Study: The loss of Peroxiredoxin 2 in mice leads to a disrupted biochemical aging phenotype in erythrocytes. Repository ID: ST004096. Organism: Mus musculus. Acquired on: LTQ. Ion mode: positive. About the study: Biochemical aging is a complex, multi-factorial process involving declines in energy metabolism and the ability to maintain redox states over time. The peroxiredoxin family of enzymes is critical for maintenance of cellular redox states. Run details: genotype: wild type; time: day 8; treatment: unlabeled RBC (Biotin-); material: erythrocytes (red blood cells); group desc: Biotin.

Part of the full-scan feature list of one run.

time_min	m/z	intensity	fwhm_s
6.20	552.8	1.6e4	2
6.20	633.5	1.4e4	3
6.20	448.2	1.1e4	3
6.21	338.2	5.7e4	4
6.21	179.1	5.6e4	21
6.21	725.3	4.3e4	4
6.21	671.6	2.8e4	2
6.21	747.5	2.7e4	8
6.21	507.4	2.6e4	5
6.21	787.5	2.1e4	2
6.21	363.2	2.0e4	27
6.21	482.0	1.9e4	6
6.21	714.1	1.9e4	4
6.21	610.4	1.8e4	8
6.21	867.4	1.8e4	8
6.21	820.2	1.7e4	3
6.21	629.4	1.6e4	4
6.21	544.3	1.6e4	2
6.21	416.3	1.5e4	4
6.22	834.9	6.1e4	6
6.22	306.1	3.7e4	3
6.22	503.3	3.5e4	12
6.22	757.6	3.0e4	4
6.22	405.5	2.2e4	5
6.22	542.2	2.1e4	1
6.22	292.1	2.0e4	5
6.22	462.5	2.0e4	3
6.22	265.1	2.0e4	7
6.22	530.6	1.9e4	5
6.22	926.5	1.8e4	2
6.22	948.5	1.1e4	3
6.22	760.4	1.0e4	2
6.22	897.5	3.0e4	2
6.22	483.5	2.8e4	2
6.22	716.6	2.3e4	2
6.22	533.9	2.1e4	6
6.22	672.6	2.1e4	4
6.22	506.4	1.8e4	2
6.22	885.8	1.5e4	4
6.22	594.6	1.1e4	5
6.22	515.5	8.9e3	5
6.23	857.7	7.0e4	3
6.23	832.5	4.5e4	6
6.23	824.5	3.0e4	6
6.23	505.3	2.6e4	9
6.23	393.2	1.8e4	8
6.23	888.2	1.6e4	6
6.23	904.4	1.5e4	3
6.23	537.3	1.5e4	2
6.23	839.6	1.5e4	3
6.23	777.8	1.4e4	2
6.23	956.3	1.4e4	4
6.23	912.6	1.1e4	4
6.23	635.0	9.4e3	3
6.24	426.1	6.6e4	12
6.24	831.5	5.0e4	4
6.24	445.3	4.1e4	2
6.24	439.2	4.1e4	4
6.24	280.1	3.1e4	20
6.24	801.1	2.8e4	1
6.24	438.1	2.7e4	5
6.24	531.1	2.3e4	6
6.24	496.9	2.2e4	2
6.24	726.3	2.1e4	2
6.24	803.0	1.9e4	5
6.24	494.3	1.3e4	3
6.24	920.4	1.2e4	6
6.24	493.2	8.8e3	4
6.24	825.6	6.0e4	4
6.24	860.0	4.5e4	3
6.24	835.6	4.3e4	5
6.24	742.2	4.1e4	5
6.24	863.4	4.1e4	2
6.24	861.6	3.3e4	3
6.24	816.2	3.0e4	3
6.24	520.1	2.7e4	2
6.24	221.0	2.2e4	5
6.24	847.5	1.8e4	3
6.24	837.6	1.8e4	6
6.24	461.3	1.7e4	5
6.24	386.4	1.7e4	2
6.24	868.0	1.6e4	4
6.24	523.1	1.5e4	6
6.24	898.3	1.5e4	4
6.24	600.1	1.3e4	8
6.24	900.6	1.2e4	3
6.24	923.4	9.2e3	4
6.24	794.5	8.9e3	4
6.25	828.0	6.5e4	4
6.25	856.8	6.0e4	3
6.25	356.3	4.6e4	4
6.25	479.2	3.4e4	10
6.25	742.4	3.2e4	7
6.25	468.2	3.1e4	4
6.25	382.2	2.7e4	4
6.25	377.3	2.5e4	15
6.25	720.2	2.3e4	4
6.25	838.8	2.0e4	7
6.25	874.3	1.9e4	4
6.25	533.5	1.9e4	4
6.25	865.3	1.8e4	3
6.25	448.8	1.7e4	2
6.25	463.7	1.6e4	7
6.25	534.6	1.5e4	5
6.25	549.2	1.4e4	4
6.25	752.6	1.3e4	3
6.25	673.7	1.2e4	3
6.25	693.6	1.2e4	3
6.25	769.2	1.2e4	2
6.25	656.3	8.7e3	4
6.26	212.1	3.9e4	24
6.26	298.1	3.0e4	18
6.26	836.3	3.0e4	4
6.26	532.1	2.4e4	3
6.26	451.1	2.3e4	3
6.26	877.3	2.2e4	4
6.26	444.0	2.1e4	5
6.26	387.3	1.8e4	18
6.26	739.9	1.8e4	4
6.26	320.0	1.7e4	7
6.26	521.1	1.6e4	4
6.26	738.1	1.6e4	4
6.26	719.6	1.6e4	2
6.26	822.3	1.5e4	4
6.26	511.2	1.5e4	5
6.26	902.2	1.2e4	5
6.26	560.4	8.3e3	4
6.26	611.4	3.0e4	4
6.26	301.2	2.6e4	7
6.26	721.5	2.5e4	2
6.26	504.2	1.8e4	6
6.26	846.4	1.7e4	8
6.26	591.4	1.4e4	5
6.26	497.1	1.1e4	3
6.26	524.5	9.4e3	4
6.26	566.4	8.9e3	3
6.26	713.5	8.6e3	4
6.27	433.2	4.9e4	6
6.27	796.5	4.3e4	4
6.27	519.3	3.8e4	4
6.27	413.5	3.8e4	4
6.27	319.1	3.7e4	2
6.27	722.2	3.2e4	4
6.27	384.3	3.1e4	23
6.27	332.9	3.0e4	8
6.27	586.3	2.9e4	5
6.27	816.6	2.6e4	2
6.27	875.2	2.5e4	5
6.27	872.2	2.3e4	3
6.27	264.1	2.2e4	5
6.27	502.1	2.2e4	4
6.27	432.1	2.0e4	2
6.27	361.4	2.0e4	4
6.27	371.3	1.9e4	5
6.27	457.2	1.6e4	13
6.27	645.9	1.6e4	4
6.27	870.4	1.6e4	4
6.27	771.9	1.4e4	2
6.27	799.6	1.3e4	4
6.27	815.5	1.3e4	5
6.27	430.4	1.3e4	7
6.27	910.4	8.9e3	4
6.27	881.9	8.3e3	4
6.28	812.3	6.9e4	10
6.28	477.9	6.8e4	4
6.28	223.1	4.1e4	23
6.28	650.2	4.0e4	2
6.28	772.5	2.9e4	6
6.28	723.2	2.6e4	9
6.28	268.1	2.5e4	12
6.28	160.2	2.3e4	10
6.28	556.3	2.2e4	3
6.28	427.1	2.2e4	3
6.28	335.3	2.0e4	4
6.28	449.8	2.0e4	4
6.28	428.0	1.9e4	8
6.28	684.1	1.7e4	7
6.28	282.3	1.4e4	9
6.28	739.1	1.4e4	3
6.28	686.0	1.3e4	3
6.28	753.6	1.2e4	3
6.28	472.3	1.1e4	3
6.28	351.1	1.1e4	2
6.28	894.1	9.9e3	4
6.28	464.8	8.0e3	3
6.28	410.5	6.8e4	7
6.28	851.4	3.5e4	4
6.28	476.1	3.4e4	2
6.28	320.6	3.0e4	6
6.28	306.4	3.0e4	3
6.28	801.5	2.7e4	2
6.28	315.2	2.1e4	13
6.28	450.1	2.1e4	9
6.28	235.1	2.0e4	17
6.28	792.7	1.8e4	2
6.28	848.5	1.8e4	4
6.28	473.4	1.2e4	5
6.28	770.5	9.1e3	2
6.29	234.1	5.1e4	25
6.29	148.2	4.7e4	27
